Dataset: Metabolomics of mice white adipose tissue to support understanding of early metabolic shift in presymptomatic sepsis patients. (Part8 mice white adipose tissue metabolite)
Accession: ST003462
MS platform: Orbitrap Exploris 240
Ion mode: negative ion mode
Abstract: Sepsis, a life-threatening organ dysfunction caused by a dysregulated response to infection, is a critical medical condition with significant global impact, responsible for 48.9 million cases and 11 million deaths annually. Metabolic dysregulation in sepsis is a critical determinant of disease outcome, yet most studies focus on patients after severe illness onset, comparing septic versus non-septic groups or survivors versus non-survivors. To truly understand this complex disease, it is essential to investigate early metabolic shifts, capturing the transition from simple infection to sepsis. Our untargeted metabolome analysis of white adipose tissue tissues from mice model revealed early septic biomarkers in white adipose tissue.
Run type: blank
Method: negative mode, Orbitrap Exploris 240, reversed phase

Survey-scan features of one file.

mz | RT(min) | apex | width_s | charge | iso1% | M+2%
241.039 | 7.29 | 3.9e5 | 3 | - | - | -
482.056 | 7.29 | 3.3e5 | 3 | - | - | -
352.933 | 7.29 | 1.8e5 | 3 | - | - | -
535.997 | 7.29 | 1.7e5 | 3 | - | - | -
224.027 | 7.29 | 1.5e5 | 3 | - | - | -
225.025 | 7.29 | 1.2e5 | 3 | - | - | -
171.103 | 7.32 | 6.4e5 | 3 | 1 | 11 | -
348.051 | 7.32 | 2.1e5 | 3 | - | - | -
338.023 | 7.32 | 1.4e5 | 3 | - | - | -
100.934 | 7.34 | 8.2e5 | 3 | - | - | -
68.996 | 7.35 | 1.3e6 | 13 | - | - | -
299.027 | 7.37 | 2.7e5 | 3 | - | - | -
214.145 | 7.37 | 2.2e5 | 3 | - | - | -
412.207 | 7.39 | 1.3e6 | 3 | 1 | 19 | 3
361.209 | 7.39 | 9.7e5 | 3 | 1 | 15 | -
344.219 | 7.39 | 9.2e5 | 3 | 1 | 16 | 2
298.214 | 7.39 | 5.6e5 | 3 | 1 | 15 | -
334.190 | 7.39 | 5.5e5 | 3 | 1 | 16 | 31
253.192 | 7.39 | 3.6e5 | 3 | - | - | -
223.028 | 7.40 | 1.8e6 | 3 | - | - | -
385.961 | 7.40 | 8.0e5 | 3 | 1 | 18 | 11
241.039 | 7.40 | 4.8e5 | 3 | - | - | -
236.096 | 7.40 | 3.0e5 | 3 | - | - | -
224.027 | 7.40 | 2.5e5 | 3 | - | - | -
375.933 | 7.40 | 2.3e5 | 3 | 1 | 16 | 36
225.025 | 7.40 | 1.8e5 | 3 | - | - | -
287.198 | 7.41 | 2.4e5 | 3 | 1 | 18 | -
309.101 | 7.45 | 3.7e5 | 3 | 1 | 13 | -
201.113 | 7.50 | 3.7e5 | 3 | - | - | -
165.979 | 7.50 | 1.5e5 | 3 | - | - | -
228.160 | 7.56 | 2.8e5 | 3 | - | - | -
250.976 | 7.59 | 2.6e5 | 3 | - | - | -
134.987 | 7.59 | 1.7e5 | 3 | - | - | -
309.101 | 7.63 | 3.3e5 | 3 | 1 | 12 | -
299.198 | 7.68 | 2.6e5 | 3 | - | - | -
215.129 | 7.69 | 3.4e5 | 3 | - | - | -
431.229 | 7.69 | 1.9e5 | 3 | 1 | 23 | -
329.086 | 7.70 | 1.2e5 | 3 | - | - | -
242.176 | 7.72 | 2.2e6 | 3 | 1 | 14 | -
68.996 | 7.72 | 1.5e6 | 17 | - | - | -
199.134 | 7.72 | 2.1e5 | 3 | - | - | -
413.975 | 7.73 | 2.1e6 | 3 | 1 | 25 | 15
297.047 | 7.73 | 1.4e6 | 3 | - | - | -
298.047 | 7.73 | 2.8e5 | 3 | - | - | -
299.044 | 7.73 | 1.9e5 | 3 | - | - | -
315.058 | 7.73 | 1.7e5 | 3 | - | - | -
387.099 | 7.73 | 1.6e5 | 3 | - | - | -
429.051 | 7.73 | 1.4e5 | 3 | - | - | -
403.945 | 7.74 | 4.9e5 | 4 | 1 | 26 | 50
281.027 | 7.74 | 1.9e5 | 3 | - | - | -
426.953 | 7.74 | 1.5e5 | 3 | - | - | -
411.979 | 7.74 | 1.3e5 | 3 | - | - | -
459.981 | 7.80 | 3.9e5 | 3 | - | - | -
484.915 | 7.82 | 1.6e5 | 3 | - | - | -
383.982 | 7.83 | 8.3e6 | 3 | 1 | 23 | 10
373.953 | 7.83 | 3.3e6 | 3 | 1 | 20 | 41
396.960 | 7.83 | 7.4e5 | 3 | 1 | 25 | 15
381.987 | 7.83 | 5.5e5 | 3 | 1 | 18 | -
451.970 | 7.83 | 3.2e5 | 3 | - | - | -
532.039 | 7.83 | 2.9e5 | 3 | - | - | -
363.924 | 7.83 | 2.3e5 | 3 | - | - | -
371.958 | 7.83 | 2.2e5 | 3 | - | - | -
355.029 | 7.83 | 2.0e5 | 3 | - | - | -
370.003 | 7.83 | 1.9e5 | 3 | - | - | -
365.922 | 7.83 | 1.6e5 | 3 | - | - | -
427.989 | 7.83 | 1.6e5 | 3 | - | - | -
447.980 | 7.83 | 1.5e5 | 3 | - | - | -
400.972 | 7.83 | 1.2e5 | 3 | - | - | -
394.889 | 7.85 | 4.8e5 | 88 | - | - | -
459.980 | 7.91 | 1.5e5 | 2 | - | - | -
100.934 | 7.93 | 1.7e6 | 34 | - | - | -
173.926 | 7.93 | 3.6e5 | 74 | - | - | -
129.936 | 7.94 | 8.4e5 | 75 | - | - | -
119.908 | 7.94 | 1.9e5 | 63 | - | - | -
293.176 | 7.97 | 6.0e5 | 3 | 1 | 25 | -
307.856 | 7.97 | 2.7e5 | 76 | - | - | -
428.070 | 7.97 | 2.2e5 | 3 | - | - | -
438.098 | 7.97 | 2.1e5 | 3 | - | - | -
608.809 | 7.99 | 1.2e5 | 78 | - | - | -
207.139 | 8.01 | 9.9e5 | 3 | 1 | 12 | -
239.129 | 8.02 | 2.4e5 | 3 | - | - | -
68.996 | 8.03 | 1.3e6 | 7 | - | - | -
473.996 | 8.03 | 3.3e5 | 7 | 1 | 27 | -
331.249 | 8.03 | 3.1e5 | 3 | - | - | -
463.967 | 8.03 | 1.3e5 | 7 | 1 | 32 | 40
429.988 | 8.05 | 3.7e5 | 3 | - | - | -
419.959 | 8.05 | 2.2e5 | 3 | - | - | -
243.160 | 8.06 | 1.4e5 | 3 | - | - | -
68.996 | 8.08 | 1.3e6 | 6 | - | - | -
390.044 | 8.11 | 3.1e5 | 3 | - | - | -
334.010 | 8.11 | 1.5e5 | 3 | - | - | -
380.015 | 8.12 | 3.2e5 | 3 | - | - | -
336.026 | 8.12 | 2.3e5 | 3 | - | - | -
344.038 | 8.12 | 1.8e5 | 3 | - | - | -
227.165 | 8.12 | 1.2e5 | 3 | - | - | -
346.054 | 8.13 | 3.1e5 | 4 | 1 | 16 | -
476.776 | 8.13 | 1.8e5 | 126 | - | - | -
411.306 | 8.14 | 1.9e5 | 3 | - | - | -
133.907 | 8.14 | 1.4e5 | 29 | - | - | -
618.764 | 8.15 | 2.1e5 | 87 | - | - | -
404.846 | 8.15 | 1.5e5 | 90 | - | - | -
194.082 | 8.24 | 3.2e5 | 3 | - | - | -
169.925 | 8.24 | 2.8e5 | 57 | - | - | -
521.774 | 8.24 | 1.2e5 | 90 | - | - | -
458.001 | 8.28 | 4.0e6 | 3 | 1 | 33 | 17
447.972 | 8.28 | 1.5e6 | 3 | 1 | 27 | 43
470.979 | 8.28 | 3.7e5 | 3 | 1 | 33 | 15
326.830 | 8.28 | 3.4e5 | 71 | - | - | -
456.006 | 8.28 | 2.8e5 | 3 | - | - | -
525.989 | 8.28 | 1.7e5 | 3 | - | - | -
444.022 | 8.28 | 1.2e5 | 3 | - | - | -
472.834 | 8.29 | 5.1e5 | 90 | 1 | 16 | -
534.805 | 8.30 | 1.6e5 | 51 | - | - | -
242.944 | 8.34 | 1.7e5 | 89 | - | - | -
205.840 | 8.35 | 2.8e5 | 55 | - | - | -
159.897 | 8.35 | 1.3e5 | 56 | - | - | -
68.996 | 8.37 | 1.3e6 | 9 | - | - | -
326.903 | 8.37 | 3.9e5 | 90 | - | - | -
193.877 | 8.37 | 2.6e5 | 40 | - | - | -
540.822 | 8.37 | 2.3e5 | 85 | - | - | -
185.845 | 8.37 | 1.4e5 | 59 | - | - | -
219.863 | 8.39 | 1.6e5 | 55 | - | - | -
235.926 | 8.40 | 3.9e6 | 55 | 1 | 4 | -
145.931 | 8.40 | 3.8e6 | 54 | 1 | 2 | -
221.947 | 8.40 | 2.9e6 | 53 | 1 | 4 | 1
135.902 | 8.40 | 2.7e6 | 57 | - | - | -
211.918 | 8.40 | 1.5e6 | 57 | - | - | -
177.957 | 8.40 | 1.3e6 | 53 | - | - | -
125.873 | 8.40 | 1.2e6 | 43 | - | - | -
137.899 | 8.40 | 8.7e5 | 57 | - | - | -
227.894 | 8.40 | 8.0e5 | 57 | - | - | -
234.924 | 8.40 | 5.2e5 | 57 | - | - | -
101.941 | 8.40 | 3.8e5 | 55 | - | - | -
248.904 | 8.40 | 3.1e5 | 55 | - | - | -
233.930 | 8.40 | 2.8e5 | 53 | - | - | -
143.935 | 8.40 | 2.5e5 | 32 | - | - | -
352.853 | 8.40 | 2.3e5 | 9 | - | - | -
252.916 | 8.40 | 2.3e5 | 49 | - | - | -
238.937 | 8.40 | 2.0e5 | 20 | - | - | -
91.912 | 8.40 | 1.7e5 | 55 | - | - | -
219.951 | 8.40 | 1.5e5 | 18 | - | - | -
174.908 | 8.40 | 1.3e5 | 57 | - | - | -
343.260 | 8.41 | 2.6e5 | 3 | - | - | -
328.213 | 8.43 | 1.5e5 | 4 | - | - | -
100.934 | 8.45 | 1.8e6 | 9 | - | - | -
144.923 | 8.45 | 5.9e5 | 70 | - | - | -
203.886 | 8.45 | 2.7e5 | 55 | - | - | -
85.947 | 8.45 | 2.7e5 | 49 | - | - | -
123.902 | 8.45 | 2.3e5 | 56 | - | - | -
279.905 | 8.45 | 2.3e5 | 53 | - | - | -
133.907 | 8.45 | 1.7e5 | 28 | - | - | -
186.904 | 8.45 | 1.4e5 | 27 | - | - | -
158.908 | 8.46 | 2.3e5 | 55 | - | - | -
420.841 | 8.46 | 1.3e5 | 65 | - | - | -
239.067 | 8.48 | 4.0e5 | 3 | - | - | -
207.919 | 8.48 | 1.8e5 | 75 | - | - | -
217.866 | 8.51 | 9.0e5 | 57 | - | - | -
127.870 | 8.51 | 8.7e5 | 57 | - | - | -
207.837 | 8.51 | 2.8e5 | 55 | - | - | -
142.914 | 8.51 | 2.3e5 | 28 | - | - | -
265.148 | 8.52 | 3.8e6 | 3 | 1 | 12 | 4
333.135 | 8.52 | 1.9e5 | 4 | - | - | -
350.125 | 8.52 | 1.6e5 | 3 | - | - | -
401.123 | 8.52 | 1.2e5 | 3 | - | - | -
349.836 | 8.56 | 1.7e5 | 58 | - | - | -
180.973 | 8.57 | 4.3e5 | 80 | - | - | -
297.153 | 8.58 | 2.2e6 | 8 | 1 | 15 | 4
365.140 | 8.58 | 1.5e5 | 8 | - | - | -
338.859 | 8.59 | 2.5e5 | 104 | - | - | -
100.934 | 8.60 | 1.6e6 | 10 | - | - | -
215.868 | 8.60 | 1.4e6 | 57 | - | - | -
228.846 | 8.60 | 1.5e5 | 54 | - | - | -
161.850 | 8.60 | 1.4e5 | 49 | - | - | -
214.867 | 8.60 | 1.2e5 | 55 | - | - | -
163.847 | 8.60 | 1.2e5 | 53 | - | - | -
240.872 | 8.61 | 1.2e5 | 56 | - | - | -
192.929 | 8.62 | 1.3e5 | 86 | - | - | -
238.875 | 8.63 | 3.3e5 | 56 | - | - | -
206.973 | 8.64 | 1.0e6 | 61 | - | - | -
336.859 | 8.64 | 8.9e5 | 91 | - | - | -
320.886 | 8.64 | 2.8e5 | 68 | - | - | -
243.890 | 8.64 | 1.9e5 | 64 | - | - | -
253.919 | 8.64 | 1.7e5 | 65 | - | - | -
68.996 | 8.65 | 1.1e6 | 7 | - | - | -
474.835 | 8.65 | 1.4e5 | 88 | - | - | -
225.897 | 8.68 | 2.5e6 | 57 | - | - | -
125.873 | 8.68 | 1.4e6 | 19 | - | - | -
167.928 | 8.68 | 7.9e5 | 57 | - | - | -
224.896 | 8.68 | 5.3e5 | 56 | - | - | -
213.915 | 8.68 | 4.9e5 | 56 | - | - | -
201.889 | 8.68 | 4.1e5 | 56 | - | - | -
289.934 | 8.68 | 2.7e5 | 54 | - | - | -
157.899 | 8.68 | 2.3e5 | 57 | - | - | -
226.892 | 8.68 | 1.7e5 | 55 | - | - | -
303.913 | 8.68 | 1.7e5 | 56 | - | - | -
129.867 | 8.68 | 1.6e5 | 57 | - | - | -
176.909 | 8.68 | 1.6e5 | 57 | - | - | -
388.874 | 8.69 | 1.4e5 | 71 | - | - | -
203.906 | 8.70 | 2.9e5 | 71 | - | - | -
313.239 | 8.70 | 2.3e5 | 3 | - | - | -
149.887 | 8.70 | 2.2e5 | 40 | - | - | -
183.848 | 8.70 | 1.9e5 | 59 | - | - | -
456.861 | 8.70 | 1.6e5 | 57 | - | - | -
153.900 | 8.70 | 1.2e5 | 61 | - | - | -
258.916 | 8.71 | 3.8e5 | 102 | - | - | -
602.793 | 8.71 | 1.2e5 | 53 | - | - | -
192.993 | 8.73 | 4.0e5 | 61 | - | - | -
148.879 | 8.73 | 3.9e5 | 56 | - | - | -
150.876 | 8.73 | 1.6e5 | 55 | - | - | -
100.934 | 8.77 | 1.6e6 | 16 | - | - | -
384.161 | 8.78 | 1.5e5 | 3 | - | - | -
68.996 | 8.79 | 2.2e6 | 4 | - | - | -
615.268 | 8.79 | 1.9e5 | 6 | - | - | -
693.211 | 8.80 | 3.0e5 | 6 | - | - | -
560.183 | 8.80 | 1.7e5 | 5 | - | - | -
554.196 | 8.80 | 1.4e5 | 5 | - | - | -
411.305 | 8.81 | 4.5e7 | 4 | 1 | 25 | 4
457.311 | 8.81 | 3.9e7 | 4 | 1 | 29 | 5
823.618 | 8.81 | 1.2e7 | 3 | 1 | 56 | 18
447.282 | 8.81 | 4.0e6 | 3 | 1 | 26 | 31
474.301 | 8.81 | 4.0e6 | 3 | 1 | 32 | 5
525.299 | 8.81 | 3.9e6 | 4 | 1 | 32 | 7
479.293 | 8.81 | 3.1e6 | 5 | 1 | 24 | 5
845.600 | 8.81 | 3.1e6 | 3 | 1 | 51 | 16
202.079 | 8.81 | 1.6e6 | 4 | 1 | 11 | -
511.230 | 8.81 | 1.5e6 | 4 | 1 | 29 | 7
470.288 | 8.81 | 1.1e6 | 3 | 1 | 21 | -
876.530 | 8.81 | 1.1e6 | 3 | 1 | 64 | 22
859.595 | 8.81 | 8.4e5 | 3 | 1 | 62 | 50
552.234 | 8.81 | 7.3e5 | 3 | 1 | 39 | 23
547.281 | 8.81 | 6.9e5 | 5 | 1 | 33 | -
923.543 | 8.81 | 6.9e5 | 3 | 1 | 54 | 32
913.512 | 8.81 | 6.0e5 | 3 | 1 | 76 | 36
912.507 | 8.81 | 5.9e5 | 4 | - | - | -
130.944 | 8.81 | 5.9e5 | 3 | - | - | -
91.514 | 8.81 | 5.0e5 | 2 | - | - | -
543.257 | 8.81 | 4.5e5 | 3 | 1 | 25 | -
410.299 | 8.81 | 4.3e5 | 3 | - | - | -
456.304 | 8.81 | 3.7e5 | 3 | - | - | -
496.284 | 8.81 | 3.3e5 | 3 | 1 | 44 | -
91.626 | 8.81 | 2.5e5 | 3 | - | - | -
523.289 | 8.81 | 2.4e5 | 3 | 1 | 54 | -
913.587 | 8.81 | 2.3e5 | 4 | 1 | 71 | -
822.612 | 8.81 | 2.3e5 | 3 | - | - | -
598.239 | 8.81 | 2.2e5 | 3 | 1 | 34 | -
709.467 | 8.81 | 2.1e5 | 3 | - | - | -
737.498 | 8.81 | 2.1e5 | 3 | - | - | -
110.976 | 8.81 | 2.0e5 | 4 | - | - | -
188.942 | 8.81 | 1.7e5 | 7 | - | - | -
738.501 | 8.81 | 1.6e5 | 3 | - | - | -
565.239 | 8.81 | 1.6e5 | 5 | 1 | 39 | -
751.513 | 8.81 | 1.6e5 | 3 | - | - | -
203.087 | 8.81 | 1.5e5 | 4 | - | - | -
113.989 | 8.81 | 1.4e5 | 7 | - | - | -
469.264 | 8.81 | 1.4e5 | 5 | 1 | 47 | 45
495.267 | 8.81 | 1.3e5 | 4 | - | - | -
143.952 | 8.81 | 1.3e5 | 5 | - | - | -
530.205 | 8.81 | 1.2e5 | 3 | - | - | -
557.234 | 8.82 | 1.2e6 | 5 | 1 | 28 | 25
723.482 | 8.82 | 1.1e6 | 3 | 1 | 52 | 18
625.223 | 8.82 | 5.9e5 | 5 | 1 | 29 | 25
540.234 | 8.82 | 5.3e5 | 5 | 1 | 50 | 13
537.176 | 8.82 | 5.2e5 | 4 | - | - | -
657.161 | 8.82 | 4.2e5 | 5 | 1 | 41 | 31
541.264 | 8.82 | 4.0e5 | 4 | - | - | -
421.227 | 8.82 | 3.4e5 | 5 | 1 | 24 | -
555.196 | 8.82 | 2.3e5 | 5 | - | - | -
539.173 | 8.82 | 2.3e5 | 5 | - | - | -
557.197 | 8.82 | 2.2e5 | 5 | - | - | -
265.148 | 8.82 | 2.1e5 | 4 | - | - | -
501.202 | 8.82 | 2.1e5 | 4 | - | - | -
494.229 | 8.82 | 1.9e5 | 3 | - | - | -
703.166 | 8.82 | 1.8e5 | 5 | 1 | 48 | 35
609.251 | 8.82 | 1.8e5 | 5 | - | - | -
136.863 | 8.82 | 1.6e5 | 5 | - | - | -
551.197 | 8.82 | 1.2e5 | 5 | - | - | -
311.169 | 8.83 | 2.0e6 | 5 | - | - | -
536.171 | 8.83 | 5.3e5 | 6 | - | - | -
579.218 | 8.83 | 3.3e5 | 5 | 1 | 33 | -
538.167 | 8.83 | 3.3e5 | 6 | - | - | -
725.148 | 8.83 | 2.3e5 | 5 | 3 | 91 | -
527.276 | 8.83 | 2.2e5 | 5 | 1 | 22 | -
624.216 | 8.83 | 1.9e5 | 6 | - | - | -
403.953 | 8.83 | 1.6e5 | 8 | - | - | -
620.222 | 8.83 | 1.4e5 | 5 | 1 | 41 | -
647.205 | 8.83 | 1.3e5 | 5 | - | - | -
556.228 | 8.84 | 2.0e6 | 6 | - | - | -
546.199 | 8.84 | 8.9e5 | 3 | 1 | 40 | 33
299.919 | 8.84 | 7.7e5 | 8 | - | - | -
559.176 | 8.84 | 2.0e5 | 6 | - | - | -
569.206 | 8.84 | 1.6e5 | 3 | 1 | 56 | -
255.929 | 8.84 | 1.5e5 | 7 | - | - | -
390.907 | 8.84 | 1.3e5 | 9 | - | - | -
455.188 | 8.84 | 1.2e5 | 5 | - | - | -
793.135 | 8.84 | 1.2e5 | 7 | - | - | -
761.198 | 8.84 | 1.2e5 | 6 | - | - | -
309.174 | 8.86 | 3.5e6 | 4 | 1 | 15 | -
436.132 | 8.86 | 1.3e5 | 3 | - | - | -
68.996 | 8.89 | 1.3e6 | 3 | - | - | -
133.907 | 8.92 | 1.2e5 | 14 | - | - | -
600.008 | 8.93 | 1.5e5 | 3 | - | - | -
511.962 | 8.93 | 1.2e5 | 3 | - | - | -
532.020 | 8.94 | 2.8e6 | 4 | 1 | 38 | 21
521.991 | 8.94 | 1.0e6 | 3 | 1 | 38 | 50
544.998 | 8.94 | 2.8e5 | 4 | 1 | 28 | 21
530.024 | 8.94 | 1.8e5 | 4 | 1 | 30 | -
311.169 | 8.97 | 4.4e6 | 7 | 1 | 19 | 4
379.156 | 8.97 | 3.0e5 | 6 | 1 | 21 | -
145.931 | 8.99 | 1.9e6 | 14 | - | - | -
408.101 | 9.06 | 2.1e5 | 4 | 1 | 17 | 40
418.130 | 9.06 | 1.5e5 | 3 | - | - | -
482.138 | 9.06 | 1.2e5 | 5 | - | - | -
353.200 | 9.07 | 2.2e6 | 4 | 1 | 18 | 4
68.996 | 9.08 | 1.4e6 | 16 | - | - | -
436.132 | 9.08 | 8.1e5 | 4 | 1 | 22 | 33
446.161 | 9.08 | 7.0e5 | 4 | 1 | 25 | -
393.250 | 9.08 | 4.1e5 | 5 | 1 | 24 | -
459.139 | 9.08 | 2.2e5 | 5 | 1 | 26 | -
495.116 | 9.08 | 2.2e5 | 4 | - | - | -
514.148 | 9.08 | 1.3e5 | 5 | - | - | -
472.109 | 9.09 | 4.5e5 | 5 | 1 | 19 | 63
100.934 | 9.10 | 2.0e6 | 7 | - | - | -
443.332 | 9.14 | 3.3e5 | 3 | 1 | 27 | -
532.220 | 9.14 | 2.0e5 | 4 | - | - | -
542.249 | 9.14 | 1.7e5 | 5 | 1 | 39 | -
421.227 | 9.19 | 4.1e6 | 4 | 1 | 24 | 3
397.227 | 9.19 | 1.1e6 | 3 | 1 | 22 | -
100.934 | 9.19 | 9.8e5 | 5 | - | - | -
489.214 | 9.19 | 1.9e5 | 4 | 1 | 23 | -
133.907 | 9.20 | 1.5e5 | 9 | - | - | -
68.996 | 9.27 | 1.5e6 | 5 | - | - | -
398.072 | 9.27 | 5.6e5 | 4 | 1 | 22 | 63
408.101 | 9.27 | 3.5e5 | 4 | 1 | 18 | 33
709.991 | 9.27 | 2.0e5 | 4 | 1 | 32 | -
421.079 | 9.27 | 1.8e5 | 4 | - | - | -
373.204 | 9.27 | 1.2e5 | 4 | - | - | -
418.130 | 9.27 | 1.2e5 | 4 | - | - | -
441.253 | 9.28 | 7.3e5 | 4 | 1 | 27 | -
68.996 | 9.30 | 1.3e6 | 5 | - | - | -
485.279 | 9.36 | 4.3e5 | 5 | 1 | 25 | -
293.179 | 9.43 | 1.7e6 | 4 | 1 | 16 | 4
68.996 | 9.43 | 1.3e6 | 7 | - | - | -
529.306 | 9.43 | 2.9e5 | 3 | 1 | 26 | -
325.184 | 9.45 | 4.3e6 | 7 | 1 | 20 | 4
393.172 | 9.45 | 3.0e5 | 7 | 1 | 24 | -
461.159 | 9.45 | 1.2e5 | 7 | - | - | -
471.115 | 9.46 | 1.2e5 | 5 | - | - | -
135.902 | 9.48 | 2.3e6 | 50 | - | - | -
573.332 | 9.49 | 1.7e5 | 4 | 1 | 33 | -
100.934 | 9.51 | 1.7e6 | 27 | - | - | -
68.996 | 9.56 | 1.3e6 | 8 | - | - | -
223.901 | 9.58 | 1.2e5 | 11 | - | - | -
68.996 | 9.65 | 1.3e6 | 9 | - | - | -
68.996 | 9.77 | 1.1e6 | 5 | - | - | -
100.934 | 9.94 | 1.7e6 | 18 | - | - | -
337.206 | 9.96 | 7.1e5 | 4 | 1 | 21 | -
606.039 | 9.99 | 6.1e5 | 4 | 1 | 45 | 29
596.010 | 9.99 | 3.0e5 | 4 | 1 | 49 | 56
68.996 | 10.00 | 1.1e6 | 11 | - | - | -
407.187 | 10.03 | 1.3e5 | 7 | - | - | -
339.200 | 10.04 | 2.0e6 | 6 | 1 | 23 | 4
328.098 | 10.04 | 3.0e5 | 4 | 1 | 19 | -
68.996 | 10.06 | 1.2e6 | 11 | - | - | -
100.934 | 10.09 | 1.8e6 | 7 | - | - | -
223.901 | 10.17 | 1.2e5 | 15 | - | - | -
68.996 | 10.22 | 1.1e6 | 3 | - | - | -
100.934 | 10.27 | 1.8e6 | 15 | - | - | -
381.232 | 10.27 | 4.2e5 | 5 | 1 | 20 | -
68.996 | 10.35 | 1.1e6 | 8 | - | - | -
100.934 | 10.43 | 1.6e6 | 6 | - | - | -
125.873 | 10.44 | 1.5e6 | 193 | - | - | -
68.996 | 10.46 | 1.1e6 | 6 | - | - | -
425.258 | 10.46 | 3.3e5 | 5 | 1 | 20 | -
68.996 | 10.53 | 1.2e6 | 5 | - | - | -
469.284 | 10.61 | 1.8e5 | 5 | 1 | 35 | -
68.996 | 10.76 | 1.1e6 | 4 | - | - | -
68.996 | 10.81 | 1.2e6 | 3 | - | - | -
68.996 | 10.93 | 1.2e6 | 7 | - | - | -
223.901 | 10.96 | 1.3e5 | 64 | - | - | -
68.996 | 10.99 | 1.2e6 | 6 | - | - | -
100.934 | 11.11 | 1.9e6 | 47 | - | - | -
68.996 | 11.15 | 1.1e6 | 3 | - | - | -
68.996 | 11.40 | 1.2e6 | 3 | - | - | -
100.934 | 11.44 | 2.0e6 | 14 | - | - | -
99.926 | 11.44 | 1.5e5 | 7 | - | - | -
68.996 | 11.45 | 1.1e6 | 3 | - | - | -
68.996 | 11.61 | 1.1e6 | 11 | - | - | -
223.901 | 11.68 | 1.2e5 | 4 | - | - | -
680.058 | 11.76 | 1.4e5 | 5 | 1 | 53 | 44
100.934 | 11.78 | 2.0e6 | 24 | - | - | -
223.901 | 11.78 | 1.2e5 | 7 | - | - | -
68.996 | 11.79 | 1.2e6 | 7 | - | - | -
135.902 | 11.87 | 2.9e6 | 194 | - | - | -
219.951 | 11.87 | 1.9e5 | 10 | - | - | -
223.901 | 11.87 | 1.3e5 | 11 | - | - | -
68.996 | 11.91 | 1.1e6 | 7 | - | - | -
219.951 | 11.97 | 1.4e5 | 20 | - | - | -
68.996 | 12.02 | 1.2e6 | 4 | - | - | -
223.901 | 12.04 | 1.2e5 | 7 | - | - | -
68.996 | 12.09 | 1.1e6 | 4 | - | - | -
